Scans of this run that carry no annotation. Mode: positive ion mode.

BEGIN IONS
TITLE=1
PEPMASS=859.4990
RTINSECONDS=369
337.2489 35
369.2760 630
370.2778 75
387.2864 999
388.2885 193
405.2953 191
406.3012 25
423.3087 76
424.3121 20
437.1894 279
438.1923 102
439.2007 23
440.3319 325
441.3339 49
845.6014 40
END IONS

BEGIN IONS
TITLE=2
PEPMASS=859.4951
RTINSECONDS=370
337.2496 42
369.2777 596
370.2798 94
387.2881 999
388.2914 142
405.2989 185
406.3030 38
423.3062 63
437.1923 84
438.2081 23
440.3376 250
441.3399 57
END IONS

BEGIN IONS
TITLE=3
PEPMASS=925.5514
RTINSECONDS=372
120.0865 62
169.0887 35
445.2914 156
446.2944 72
469.2461 35
499.2158 39
501.2509 90
502.2580 35
502.3063 37
503.2479 699
504.2516 201
505.2490 271
507.2371 48
694.1550 46
868.5870 40
922.0179 999
923.0100 335
924.0253 45
END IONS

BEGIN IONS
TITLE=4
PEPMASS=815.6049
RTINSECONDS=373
319.2444 26
337.2524 77
357.2794 70
369.2796 999
370.2821 259
371.2864 26
387.2902 638
388.2935 195
389.2972 23
405.3030 42
END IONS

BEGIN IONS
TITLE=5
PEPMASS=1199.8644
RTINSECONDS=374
415.2782 971
416.2810 250
417.2853 38
433.2893 134
434.2920 38
807.5693 999
808.5720 565
809.5776 143
810.5780 21
END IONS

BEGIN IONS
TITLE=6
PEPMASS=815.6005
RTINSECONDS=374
213.1628 28
319.2451 30
337.2509 96
357.2770 120
358.2775 34
369.2773 999
370.2794 274
371.2848 44
385.2725 31
387.2879 776
388.2905 232
405.2979 43
425.2127 23
END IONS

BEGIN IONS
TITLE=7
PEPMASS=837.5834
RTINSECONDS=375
193.0833 20
199.0840 22
210.1226 33
369.2762 70
370.2758 41
387.2850 104
388.2868 66
390.2955 25
415.2687 40
440.3341 48
441.3450 32
443.2729 30
445.2881 999
446.2482 22
446.2936 321
447.1877 26
447.2838 39
463.3035 57
END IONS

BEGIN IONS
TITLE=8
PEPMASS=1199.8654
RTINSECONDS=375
415.2807 999
416.2845 262
417.2862 31
433.2919 160
434.2949 40
807.5768 958
808.5806 509
809.5827 130
810.5870 23
END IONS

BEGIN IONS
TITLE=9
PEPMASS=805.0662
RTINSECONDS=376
357.2776 83
358.2803 25
375.2879 36
410.3248 55
415.2801 999
416.2827 169
433.2903 166
434.2983 24
608.4168 36
608.9160 23
END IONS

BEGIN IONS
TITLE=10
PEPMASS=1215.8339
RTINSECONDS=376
431.2545 305
432.2578 91
823.5361 999
824.5349 583
825.5460 162
826.5375 45
1215.8463 33
END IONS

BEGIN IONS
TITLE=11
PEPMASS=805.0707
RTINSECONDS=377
357.2762 96
375.2860 26
410.3250 48
415.2795 999
416.2821 194
433.2890 147
434.2914 31
608.4185 39
608.9218 22
END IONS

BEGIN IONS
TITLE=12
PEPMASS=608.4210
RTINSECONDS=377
137.0582 37
167.1060 30
189.1586 48
195.1379 39
237.1134 34
249.1855 34
283.2076 43
321.2574 32
323.1579 43
339.2696 34
357.2772 999
358.2825 210
359.2877 87
403.3031 32
412.2863 33
449.2576 62
467.2710 79
599.4188 52
END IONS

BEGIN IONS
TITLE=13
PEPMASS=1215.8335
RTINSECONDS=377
431.2561 327
432.2571 83
823.5375 999
824.5416 448
825.5446 150
826.5500 44
1215.8208 27
END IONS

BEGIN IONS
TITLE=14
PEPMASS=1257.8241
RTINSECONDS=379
357.2701 22
415.2799 36
471.2326 29
473.2381 999
474.2379 242
475.2371 250
476.2405 68
807.5690 38
808.5820 28
809.5894 25
829.5532 30
865.5298 189
866.5336 129
867.5276 84
868.5115 31
868.5634 21
END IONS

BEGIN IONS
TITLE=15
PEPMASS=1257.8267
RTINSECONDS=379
471.2097 28
473.2301 999
474.2351 263
475.2257 297
476.2319 49
829.5535 24
865.5179 182
866.5248 125
867.5120 69
868.5148 31
END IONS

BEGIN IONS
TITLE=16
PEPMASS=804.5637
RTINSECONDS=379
357.2740 106
358.2818 24
375.2907 34
408.3076 21
410.3197 65
413.2624 273
414.2681 64
415.2785 999
416.2832 182
433.2869 156
434.2910 33
608.9310 34
END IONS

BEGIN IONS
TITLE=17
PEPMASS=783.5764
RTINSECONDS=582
123.0394 87
155.1061 68
184.0714 941
191.1042 77
194.0621 67
207.1006 73
251.1207 82
255.1182 77
329.1532 140
391.2382 77
393.1910 68
393.2945 999
394.3006 426
395.1754 154
395.2730 64
413.2616 559
414.2709 134
641.5782 69
END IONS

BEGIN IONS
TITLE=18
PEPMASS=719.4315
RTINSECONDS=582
120.0526 52
123.0453 72
137.0546 115
138.0641 87
179.0741 51
181.0824 82
183.0650 143
184.0730 370
196.1071 68
197.0782 125
233.1588 64
267.2669 58
327.1376 300
327.1754 188
328.1486 60
329.1559 999
330.1599 253
413.2593 86
END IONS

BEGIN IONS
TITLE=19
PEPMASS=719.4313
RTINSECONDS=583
123.0418 80
137.0591 130
163.0041 66
181.0838 73
184.0694 203
185.0833 72
189.0906 54
197.0802 116
207.0682 72
255.1138 153
306.2651 68
325.1613 78
327.1401 236
329.1566 999
330.1645 169
345.1526 60
367.1967 59
413.2756 122
END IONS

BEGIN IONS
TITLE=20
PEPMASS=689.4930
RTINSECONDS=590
137.0519 148
140.0718 86
165.0838 153
177.0848 123
181.0826 104
195.0999 122
209.0765 132
237.1045 122
255.1141 203
269.0918 100
315.1107 87
329.1642 152
335.2132 112
343.1654 117
391.2585 111
393.2483 97
400.2003 93
689.4940 999
END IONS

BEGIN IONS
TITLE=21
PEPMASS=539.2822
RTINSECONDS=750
123.0384 86
181.0845 183
195.1006 57
207.0988 72
221.1142 85
223.0953 73
237.1121 80
251.1321 48
252.2714 160
264.2698 999
265.2722 247
267.1196 54
279.1239 71
282.2821 200
293.1778 75
295.1353 53
353.2020 55
393.2290 52
END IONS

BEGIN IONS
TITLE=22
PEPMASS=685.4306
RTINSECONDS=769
123.0401 289
124.0863 86
167.0662 93
179.0711 98
181.0787 151
193.0786 182
209.0806 145
231.0557 87
253.0944 107
311.1523 96
326.1627 92
327.1503 105
337.1591 84
341.1415 92
383.1693 122
409.1613 85
415.1855 142
685.4341 999
END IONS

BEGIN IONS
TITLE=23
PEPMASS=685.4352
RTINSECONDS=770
123.0371 159
137.0559 116
163.0707 61
181.0813 64
193.0860 116
195.1009 98
223.0947 71
237.1089 109
254.1426 48
255.1211 109
271.1087 44
281.1421 72
309.1295 43
329.1642 44
343.1727 43
387.2047 50
397.1850 71
685.4412 999
END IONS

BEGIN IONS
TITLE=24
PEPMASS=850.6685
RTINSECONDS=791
134.9955 123
198.0183 72
216.9155 67
225.0724 79
226.9524 149
235.1293 65
267.1348 58
271.9754 61
308.9913 98
336.9205 79
340.1098 54
363.0779 55
387.0112 68
430.9010 105
455.1528 54
511.8201 60
581.2870 59
850.6664 999
END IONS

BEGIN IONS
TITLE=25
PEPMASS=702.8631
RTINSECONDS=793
104.1075 27
158.9603 46
184.0699 143
195.0968 30
221.1170 34
226.9499 999
227.9529 66
228.9528 81
233.0752 28
240.9203 26
266.9899 24
294.9337 74
362.9224 102
375.9102 31
384.2066 25
430.9114 70
431.8961 25
563.5213 42
END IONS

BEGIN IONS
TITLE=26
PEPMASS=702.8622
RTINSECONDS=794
109.0609 33
125.0731 32
156.0378 34
158.9620 187
184.0720 170
226.9486 999
227.9513 59
235.1322 34
322.8789 32
323.1462 28
362.9274 104
385.1719 28
430.9152 30
448.2891 28
563.5098 29
END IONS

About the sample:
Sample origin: Mus musculus
Instrument: maXis
Preparation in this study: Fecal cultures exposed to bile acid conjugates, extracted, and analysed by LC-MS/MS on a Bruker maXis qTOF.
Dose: 50 uM
Method: LC-MS maXis
Material: fecal culture
Treatment: Ile-conjugated bile acid
Data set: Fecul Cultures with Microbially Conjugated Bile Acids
